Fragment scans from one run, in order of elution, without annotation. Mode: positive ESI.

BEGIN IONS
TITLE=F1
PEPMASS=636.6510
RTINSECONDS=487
252.270 4
264.269 41
282.279 6
588.614 3
600.610 10
618.621 100
END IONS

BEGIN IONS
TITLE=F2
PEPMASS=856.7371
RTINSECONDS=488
59.062 10
184.073 81
264.269 12
600.612 10
618.621 42
636.631 6
658.647 6
659.605 6
676.658 11
694.672 5
780.673 100
796.549 4
798.683 31
838.706 29
853.954 4
END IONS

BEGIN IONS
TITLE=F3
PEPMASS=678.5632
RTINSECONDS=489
59.062 4
59.069 1
109.096 1
133.086 1
263.245 4
291.224 3
379.287 6
381.301 17
381.325 1
383.307 4
383.325 2
391.306 2
405.293 8
407.313 21
409.328 7
573.463 9
573.495 18
573.529 1
601.516 3
642.625 1
643.556 5
660.614 3
660.643 1
661.480 7
661.514 2
661.546 6
661.632 3
678.572 100
END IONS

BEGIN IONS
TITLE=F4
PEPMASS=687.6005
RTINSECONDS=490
59.060 9
149.024 50
150.030 23
261.147 12
280.170 19
341.300 42
391.283 41
392.287 87
687.598 100
END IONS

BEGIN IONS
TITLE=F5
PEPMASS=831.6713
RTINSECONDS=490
184.073 11
185.075 1
264.268 3
265.272 5
266.275 2
621.631 2
631.620 7
632.626 7
633.631 14
635.648 2
649.635 6
650.639 8
651.641 18
669.654 6
811.690 3
812.695 2
813.696 71
831.681 100
END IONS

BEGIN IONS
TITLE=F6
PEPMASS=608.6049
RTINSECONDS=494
250.254 11
252.268 2
264.271 28
278.284 2
282.280 4
326.344 3
572.581 8
590.591 100
608.601 26
END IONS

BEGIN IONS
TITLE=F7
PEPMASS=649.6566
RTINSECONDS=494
252.268 10
253.273 8
264.268 48
265.272 41
282.279 7
283.282 6
384.383 3
385.384 3
619.625 27
631.623 100
647.563 2
END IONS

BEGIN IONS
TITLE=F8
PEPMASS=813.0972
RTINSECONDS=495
184.072 8
252.268 4
253.271 3
254.277 2
264.269 32
265.271 19
266.278 7
282.280 4
368.394 3
385.384 2
614.624 6
619.611 2
620.627 8
630.612 7
630.635 2
631.629 15
632.630 100
633.649 5
634.643 11
648.618 2
649.634 5
650.642 62
651.649 4
794.686 46
795.697 5
END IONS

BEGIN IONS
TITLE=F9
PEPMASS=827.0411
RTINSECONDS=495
184.072 8
262.250 2
628.653 4
630.621 2
645.635 2
646.649 83
647.654 2
654.617 2
655.638 2
664.661 100
665.662 4
767.627 3
778.601 3
779.604 2
808.689 19
810.683 3
815.708 22
816.706 11
END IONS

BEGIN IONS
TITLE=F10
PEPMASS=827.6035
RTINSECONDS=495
184.072 30
264.270 6
618.624 3
629.650 4
630.616 19
632.640 2
646.657 11
647.653 53
648.640 16
664.669 16
665.663 100
686.618 9
779.603 3
808.079 2
809.686 15
809.714 3
809.731 3
810.686 38
815.701 8
815.735 3
816.705 4
817.680 3
817.727 3
END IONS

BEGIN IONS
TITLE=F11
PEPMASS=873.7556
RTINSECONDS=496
184.073 16
688.635 6
815.704 100
END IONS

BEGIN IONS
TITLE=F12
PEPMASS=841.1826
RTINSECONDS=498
184.073 100
264.268 8
265.271 7
266.274 2
292.300 3
293.302 4
641.641 2
642.652 8
657.602 2
658.647 4
659.653 7
660.662 26
661.657 3
678.673 4
778.604 2
781.619 3
815.710 4
822.713 71
823.711 22
837.686 3
841.177 23
END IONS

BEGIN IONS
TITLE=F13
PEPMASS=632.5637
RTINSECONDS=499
252.270 10
264.270 100
282.279 18
354.412 39
368.391 4
602.625 7
614.626 29
END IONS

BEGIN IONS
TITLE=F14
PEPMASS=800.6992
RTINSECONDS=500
184.075 3
264.271 4
284.298 4
354.369 2
602.607 5
602.637 2
614.628 4
620.637 48
632.637 5
638.647 80
659.613 7
782.669 9
794.681 5
794.705 4
800.698 100
END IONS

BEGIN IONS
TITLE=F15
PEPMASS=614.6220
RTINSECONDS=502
264.268 30
313.274 50
327.288 5
341.305 51
579.535 100
597.548 6
END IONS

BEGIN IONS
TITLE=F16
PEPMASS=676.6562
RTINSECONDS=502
252.261 3
264.268 28
282.276 3
292.304 7
310.325 3
313.260 2
355.324 10
355.345 3
390.293 3
640.639 21
640.662 7
641.558 7
641.568 3
658.610 4
658.646 100
658.705 4
659.575 9
676.661 41
END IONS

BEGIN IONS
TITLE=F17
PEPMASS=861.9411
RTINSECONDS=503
184.072 2
354.410 100
508.550 3
662.625 6
664.647 2
676.632 20
803.670 3
826.712 9
834.687 4
844.709 5
844.741 3
861.953 30
END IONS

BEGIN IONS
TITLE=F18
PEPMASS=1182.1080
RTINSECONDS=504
264.269 4
354.411 24
370.406 12
509.552 3
534.571 3
602.612 4
614.638 3
632.641 23
632.675 2
650.610 2
650.646 7
687.624 13
794.691 100
812.698 90
828.655 21
844.666 2
END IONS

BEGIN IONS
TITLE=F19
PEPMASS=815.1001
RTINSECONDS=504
184.073 38
264.268 13
265.271 12
266.277 6
615.623 2
616.633 10
618.647 3
632.633 6
633.642 11
634.646 53
635.655 3
652.658 31
653.661 2
796.696 100
797.700 9
END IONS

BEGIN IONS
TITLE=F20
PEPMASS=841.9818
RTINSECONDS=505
184.073 100
264.269 6
632.636 4
644.637 26
657.639 4
658.643 17
660.669 6
661.672 28
662.644 29
678.685 7
679.682 49
680.656 4
781.634 5
782.636 44
823.717 14
824.701 84
839.032 3
839.696 3
END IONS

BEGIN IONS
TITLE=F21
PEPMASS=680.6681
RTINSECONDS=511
263.238 3
381.300 4
383.317 41
407.317 57
409.337 5
439.200 4
495.270 16
551.329 24
575.506 56
607.393 34
662.651 3
663.457 100
680.666 10
END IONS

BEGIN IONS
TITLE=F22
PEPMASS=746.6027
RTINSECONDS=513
184.073 13
339.299 1
340.304 1
354.409 10
355.413 19
356.420 9
605.552 22
631.551 1
631.584 1
744.189 2
744.245 1
746.600 100
END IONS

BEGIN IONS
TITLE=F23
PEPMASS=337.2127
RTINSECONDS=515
59.063 100
279.089 5
279.108 2
337.211 66
END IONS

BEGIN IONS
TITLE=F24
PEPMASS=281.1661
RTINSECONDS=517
121.028 4
122.032 4
123.036 3
149.023 60
150.027 76
151.029 100
205.084 3
206.087 10
207.092 20
281.164 22
END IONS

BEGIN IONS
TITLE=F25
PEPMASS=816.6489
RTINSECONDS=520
184.073 34
185.077 4
636.663 4
653.667 2
654.672 7
675.632 100
798.703 3
END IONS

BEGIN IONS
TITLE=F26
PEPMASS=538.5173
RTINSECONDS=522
59.062 1
260.144 1
285.298 1
338.370 1
338.384 2
352.386 1
352.404 1
380.399 3
408.382 1
408.399 1
426.389 18
426.421 3
480.270 1
485.495 1
492.528 2
492.552 3
521.505 2
521.533 1
538.519 100
END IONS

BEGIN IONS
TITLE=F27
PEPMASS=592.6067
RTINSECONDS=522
59.063 8
252.268 26
354.408 9
355.408 4
534.564 100
574.594 97
575.365 3
575.407 2
575.586 5
END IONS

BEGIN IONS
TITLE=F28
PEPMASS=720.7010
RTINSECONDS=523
184.074 10
205.087 3
265.251 3
342.310 8
343.307 6
344.285 4
418.337 10
419.343 6
421.335 69
423.348 71
435.357 4
579.537 37
587.485 3
601.524 100
605.551 94
644.620 3
644.648 3
656.639 5
662.669 6
662.692 11
662.718 3
685.611 8
702.667 4
703.481 6
703.616 36
703.681 4
718.333 6
720.705 66
END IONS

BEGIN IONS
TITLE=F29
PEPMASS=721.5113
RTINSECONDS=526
59.063 4
85.062 1
268.275 1
421.330 11
422.336 9
422.352 4
423.348 12
424.344 11
424.371 2
580.538 1
580.560 2
601.518 4
602.519 26
606.534 4
606.560 9
663.688 2
704.588 3
704.622 4
721.510 100
END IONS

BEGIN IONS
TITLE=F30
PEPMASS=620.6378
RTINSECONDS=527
265.271 2
266.284 13
277.214 1
284.293 3
354.372 8
602.628 27
602.685 2
620.638 100
END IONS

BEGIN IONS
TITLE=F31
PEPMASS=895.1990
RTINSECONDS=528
146.981 13
467.253 4
689.648 27
690.653 13
711.629 80
712.633 38
835.620 100
836.624 70
892.826 4
895.194 34
END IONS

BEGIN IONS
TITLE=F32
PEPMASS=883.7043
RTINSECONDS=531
184.074 11
689.652 4
711.628 7
835.622 12
872.714 100
873.715 8
883.702 29
END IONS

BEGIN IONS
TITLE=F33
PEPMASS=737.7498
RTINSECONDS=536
88.113 20
179.003 2
180.001 1
184.071 3
264.262 2
264.276 2
282.279 1
283.287 1
431.289 3
432.285 3
437.356 1
438.355 2
439.360 3
453.216 1
579.537 5
603.508 1
603.529 1
604.544 4
632.639 14
632.667 2
650.635 8
650.659 3
702.559 4
702.609 3
720.481 1
720.523 16
720.590 2
737.753 100
END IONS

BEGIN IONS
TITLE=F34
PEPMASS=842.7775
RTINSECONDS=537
184.073 6
452.520 100
662.682 31
680.694 53
824.728 5
END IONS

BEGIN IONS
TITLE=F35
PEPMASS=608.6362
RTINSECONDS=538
59.065 1
268.300 15
286.314 3
340.359 7
341.355 1
440.202 1
496.260 2
521.543 1
550.596 11
552.341 1
573.582 1
573.610 1
590.627 20
590.668 2
591.392 1
591.587 1
591.615 2
608.640 100
END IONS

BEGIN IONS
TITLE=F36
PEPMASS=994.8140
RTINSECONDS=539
305.284 1
308.294 34
310.310 6
504.364 3
571.545 2
587.550 6
588.548 6
589.554 20
689.655 2
699.585 2
711.611 2
711.632 3
726.550 5
728.571 2
835.629 5
847.573 4
894.686 8
894.724 6
896.709 1
909.721 2
911.482 1
912.674 3
934.599 7
936.713 2
936.738 3
936.767 4
936.796 1
994.822 100
END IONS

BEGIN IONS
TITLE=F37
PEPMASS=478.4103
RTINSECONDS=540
88.112 100
END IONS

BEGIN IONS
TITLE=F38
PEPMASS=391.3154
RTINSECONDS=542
71.087 3
121.028 2
149.023 100
167.033 13
261.151 2
279.159 7
END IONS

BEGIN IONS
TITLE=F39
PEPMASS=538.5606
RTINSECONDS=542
254.287 4
282.316 5
342.334 1
397.375 1
480.252 2
492.549 40
520.551 13
521.543 3
538.560 100
END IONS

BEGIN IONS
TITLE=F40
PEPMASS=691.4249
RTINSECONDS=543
301.143 25
412.460 2
413.268 100
413.460 6
576.512 6
691.420 27
END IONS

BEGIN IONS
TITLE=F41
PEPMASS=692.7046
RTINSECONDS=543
59.063 8
265.263 2
301.143 13
302.146 10
393.246 3
413.269 31
413.451 2
414.271 38
577.521 100
674.620 2
675.489 4
692.706 100
END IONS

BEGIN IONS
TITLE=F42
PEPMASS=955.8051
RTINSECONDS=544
59.063 3
184.074 1
656.481 1
712.652 1
783.612 1
788.650 1
835.644 2
836.623 2
872.692 5
872.726 10
894.738 1
895.695 13
895.746 2
895.777 1
896.690 1
896.721 1
897.677 1
897.706 4
897.761 2
898.744 1
920.750 1
952.742 1
955.809 100
END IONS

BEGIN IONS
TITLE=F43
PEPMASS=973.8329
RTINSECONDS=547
184.073 8
872.710 50
873.725 3
886.732 100
END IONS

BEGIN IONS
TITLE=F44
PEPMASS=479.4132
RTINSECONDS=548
88.113 100
89.116 25
END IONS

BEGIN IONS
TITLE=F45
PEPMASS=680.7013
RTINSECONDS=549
439.204 4
495.265 21
551.330 22
607.394 33
622.649 4
663.456 100
END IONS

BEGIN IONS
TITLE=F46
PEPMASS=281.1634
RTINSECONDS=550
121.029 4
122.031 5
123.035 3
149.023 50
150.026 86
151.029 100
205.083 3
206.090 6
207.092 18
281.164 25
END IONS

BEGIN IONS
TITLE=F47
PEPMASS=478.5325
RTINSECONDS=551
88.113 51
478.536 100
END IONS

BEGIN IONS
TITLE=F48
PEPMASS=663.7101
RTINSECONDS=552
327.079 5
383.138 9
439.205 26
495.269 86
551.330 89
564.618 2
576.616 4
607.392 100
END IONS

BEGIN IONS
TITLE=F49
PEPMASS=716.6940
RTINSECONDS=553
59.063 21
339.287 1
601.514 1
699.596 6
714.426 1
716.696 100
END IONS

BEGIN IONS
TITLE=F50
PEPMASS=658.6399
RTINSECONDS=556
360.353 17
640.631 100
658.648 31
END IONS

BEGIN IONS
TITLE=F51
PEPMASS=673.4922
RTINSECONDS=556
358.323 4
358.341 8
638.620 100
640.606 3
640.646 3
655.651 3
656.622 2
673.485 4
END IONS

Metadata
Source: Mus musculus
Sample: material: dorsal root ganglia; strain: C57BL/6; time: 16 weeks of age; treatment: high-fat diet plus streptozotocin
Dataset: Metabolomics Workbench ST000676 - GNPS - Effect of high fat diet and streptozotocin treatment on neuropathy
